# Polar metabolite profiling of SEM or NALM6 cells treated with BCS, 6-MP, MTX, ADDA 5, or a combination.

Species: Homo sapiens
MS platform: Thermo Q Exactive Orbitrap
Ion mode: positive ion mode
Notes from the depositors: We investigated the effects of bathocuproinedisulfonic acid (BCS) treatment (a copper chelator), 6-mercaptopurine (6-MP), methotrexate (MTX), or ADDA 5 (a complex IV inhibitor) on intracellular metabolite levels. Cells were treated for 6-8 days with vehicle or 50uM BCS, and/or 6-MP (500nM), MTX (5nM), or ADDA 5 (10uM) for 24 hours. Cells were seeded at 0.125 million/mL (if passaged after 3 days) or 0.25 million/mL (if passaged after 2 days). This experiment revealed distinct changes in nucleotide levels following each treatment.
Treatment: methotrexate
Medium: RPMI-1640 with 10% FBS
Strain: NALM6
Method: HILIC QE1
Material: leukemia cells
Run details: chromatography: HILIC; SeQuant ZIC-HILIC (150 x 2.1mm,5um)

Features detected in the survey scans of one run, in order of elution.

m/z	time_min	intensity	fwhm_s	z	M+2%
124.123	13.31	1.9e5	39	-	-
440.943	13.31	9.5e4	15	-	-
270.148	13.31	7.9e4	49	-	-
615.031	13.31	4.5e4	20	-	-
145.060	13.31	4.3e4	38	-	-
137.034	13.31	3.6e4	16	-	-
159.076	13.31	3.2e4	13	-	-
709.933	13.34	8.5e4	11	-	-
171.040	13.34	4.7e4	74	-	-
136.050	13.34	3.6e4	13	-	-
457.289	13.34	3.4e4	31	-	-
124.075	13.37	8.9e4	15	-	-
180.076	13.37	3.6e4	13	-	-
336.023	13.37	3.4e4	39	-	-
98.096	13.39	3.1e4	21	-	-
714.641	13.42	7.9e4	18	-	-
352.168	13.42	3.6e4	15	-	-
118.122	13.42	3.4e4	16	-	-
448.362	13.42	3.4e4	25	-	-
125.084	13.45	9.6e5	13	-	-
124.082	13.45	6.2e5	41	-	-
126.093	13.45	1.7e5	21	-	-
246.181	13.45	1.7e5	23	-	-
119.085	13.45	1.6e5	13	-	-
124.097	13.45	9.7e4	33	-	-
388.022	13.45	8.9e4	23	-	-
302.246	13.45	5.4e4	131	-	-
368.164	13.45	5.1e4	31	-	-
471.269	13.45	5.0e4	34	-	-
449.336	13.45	4.8e4	59	-	-
536.007	13.45	4.7e4	20	-	-
286.139	13.45	4.7e4	56	-	-
242.174	13.45	4.3e4	18	-	-
163.071	13.45	3.8e4	23	-	-
313.117	13.45	3.8e4	59	-	-
173.092	13.45	3.8e4	41	-	-
381.170	13.45	3.7e4	18	-	-
473.263	13.45	3.7e4	16	-	-
174.039	13.45	3.4e4	10	-	-
360.032	13.47	8.0e5	13	1	-
367.134	13.47	4.8e5	13	1	-
147.112	13.47	4.6e5	25	-	-
276.071	13.47	4.3e5	13	1	-
366.040	13.47	4.2e5	18	1	-
212.055	13.47	3.0e5	13	-	-
124.125	13.47	1.6e5	29	-	-
687.109	13.47	7.1e4	11	-	-
154.123	13.47	6.8e4	26	-	-
338.071	13.47	6.5e4	15	-	-
120.055	13.47	5.0e4	228	-	-
320.061	13.47	5.0e4	11	-	-
476.196	13.47	4.7e4	8	-	-
336.055	13.47	4.5e4	13	-	-
168.069	13.47	4.0e4	13	-	-
112.087	13.47	3.7e4	80	-	-
261.131	13.47	3.7e4	20	-	-
304.066	13.50	9.9e5	13	1	-
665.128	13.50	6.3e5	10	1	8
286.055	13.50	2.6e5	11	-	-
258.060	13.50	2.0e5	15	-	-
240.050	13.50	9.2e4	13	-	-
714.725	13.50	8.3e4	23	-	-
73.076	13.50	7.1e4	44	-	-
176.034	13.50	6.2e4	11	-	-
385.072	13.50	6.0e4	13	-	-
380.130	13.50	6.0e4	13	-	-
484.975	13.50	5.6e4	16	-	-
138.018	13.50	5.0e4	15	-	-
360.053	13.50	4.4e4	13	-	-
137.059	13.50	3.5e4	46	-	-
256.263	13.50	3.3e4	16	-	-
194.044	13.53	3.7e5	15	1	-
130.086	13.53	1.7e5	21	-	-
382.014	13.53	7.2e4	15	-	-
222.039	13.53	5.7e4	15	-	-
266.113	13.53	4.5e4	51	-	-
292.066	13.53	4.4e4	10	-	-
154.086	13.53	3.2e4	25	-	-
227.066	13.53	3.1e4	33	-	-
155.127	13.56	1.0e6	23	-	-
137.103	13.56	5.4e5	23	-	-
779.699	13.56	6.5e4	21	-	-
354.066	13.56	6.0e4	11	-	-
314.048	13.56	5.4e4	13	-	-
779.427	13.56	5.0e4	16	-	-
191.045	13.58	3.4e4	25	-	-
136.100	13.61	4.0e4	10	-	-
503.907	13.61	3.5e4	16	-	-
734.981	13.64	8.5e4	23	-	-
140.107	13.64	3.3e4	25	-	-
75.055	13.67	3.8e5	41	-	-
132.065	13.67	4.6e4	125	-	-
371.171	13.67	4.5e4	110	-	-
114.111	13.67	4.4e4	20	-	-
145.170	13.67	4.4e4	97	-	-
97.076	13.67	4.1e4	20	-	-
376.005	13.67	3.9e4	15	-	-
473.264	13.67	3.1e4	10	-	-
100.063	13.69	1.1e6	8	-	-
203.102	13.69	2.5e5	54	-	-
286.248	13.69	6.4e4	67	-	-
312.125	13.69	4.0e4	21	-	-
166.086	13.69	3.9e4	20	-	-
112.058	13.69	3.5e4	16	-	-
182.044	13.69	3.3e4	69	-	-
197.122	13.69	3.1e4	15	-	-
125.084	13.72	9.0e5	18	-	-
119.085	13.72	1.8e5	15	-	-
156.149	13.72	4.9e4	62	-	-
153.091	13.72	4.2e4	11	-	-
182.009	13.72	4.0e4	16	-	-
137.034	13.72	3.8e4	16	-	-
448.363	13.72	3.8e4	21	-	-
110.060	13.72	3.8e4	23	-	-
102.066	13.72	3.2e4	41	-	-
378.968	13.75	4.0e4	83	-	-
156.102	13.75	3.4e4	8	-	-
182.190	13.75	3.2e4	8	-	-
206.066	13.78	4.9e4	20	-	-
557.993	13.78	4.1e4	29	-	-
97.991	13.78	4.0e4	11	-	-
322.031	13.78	4.0e4	23	-	-
366.066	13.80	5.2e4	21	-	-
421.335	13.80	3.4e4	13	-	-
124.123	13.83	2.3e5	8	-	-
126.093	13.83	1.9e5	20	-	-
89.034	13.83	4.7e4	21	-	-
123.079	13.83	4.0e4	8	-	-
124.059	13.83	4.0e4	20	-	-
225.196	13.83	3.6e4	13	-	-
168.069	13.83	3.2e4	25	-	-
163.058	13.83	3.1e4	38	-	-
124.099	13.86	1.1e5	20	-	-
308.167	13.86	3.4e4	11	-	-
124.062	13.86	3.3e4	10	-	-
143.118	13.86	3.1e4	26	-	-
242.174	13.86	3.0e4	7	-	-
367.093	13.88	5.9e4	83	-	-
399.346	13.88	3.8e4	16	-	-
193.143	13.88	3.7e4	13	-	-
196.133	13.88	3.1e4	49	-	-
191.164	13.91	4.8e4	25	-	-
425.930	13.94	1.0e5	16	-	-
168.076	13.94	3.7e4	11	-	-
148.087	13.94	3.1e4	8	-	-
124.096	13.97	1.5e5	11	-	-
503.907	13.97	4.4e4	44	-	-
171.087	13.97	3.5e4	25	-	-
157.108	13.97	3.3e4	23	-	-
154.044	13.97	3.1e4	15	-	-
175.110	13.99	1.2e5	10	-	-
376.005	13.99	4.4e4	174	-	-
139.988	13.99	3.7e4	69	-	-
141.089	13.99	3.1e4	38	-	-
126.093	14.02	1.1e5	7	-	-
130.097	14.02	9.5e4	31	-	-
125.092	14.02	8.8e4	34	-	-
84.064	14.02	3.6e4	44	-	-
175.125	14.05	8.0e4	25	-	-
224.055	14.05	4.2e4	25	-	-
91.724	14.05	3.7e4	29	-	-
126.074	14.05	3.1e4	13	-	-
219.174	14.05	3.1e4	15	-	-
158.092	14.08	2.4e5	29	-	-
175.111	14.08	1.1e5	25	-	-
175.129	14.08	5.3e4	21	-	-
445.177	14.08	3.7e4	28	-	-
197.100	14.10	2.8e5	21	-	-
188.175	14.10	2.3e5	69	-	-
184.124	14.10	2.2e5	26	-	-
207.109	14.10	1.2e5	23	-	-
219.082	14.10	8.3e4	23	-	-
138.105	14.10	7.4e4	11	-	-
452.245	14.10	6.1e4	121	-	-
259.088	14.10	5.0e4	48	-	-
457.303	14.10	4.4e4	111	-	-
157.060	14.10	4.4e4	214	-	-
122.084	14.10	4.3e4	25	-	-
191.113	14.10	4.2e4	21	-	-
244.129	14.10	4.0e4	26	-	-
176.116	14.13	2.7e5	23	-	-
184.130	14.13	7.5e4	26	-	-
174.087	14.13	6.0e4	20	-	-
142.061	14.13	4.5e4	43	-	-
124.021	14.13	4.5e4	75	-	-
72.044	14.13	3.7e4	30	-	-
125.084	14.16	7.0e5	10	-	-
124.050	14.16	1.3e5	33	-	-
126.093	14.16	1.0e5	8	-	-
70.065	14.16	5.9e4	43	-	-
124.101	14.16	5.1e4	72	-	-
208.060	14.16	4.5e4	23	-	-
204.086	14.16	3.2e4	11	-	-
124.111	14.18	5.0e4	23	-	-
170.044	14.18	4.2e4	34	-	-
124.067	14.18	4.1e4	21	-	-
271.094	14.18	3.2e4	15	-	-
167.103	14.21	5.0e4	21	-	-
124.071	14.21	4.3e4	20	-	-
185.118	14.21	4.0e4	29	-	-
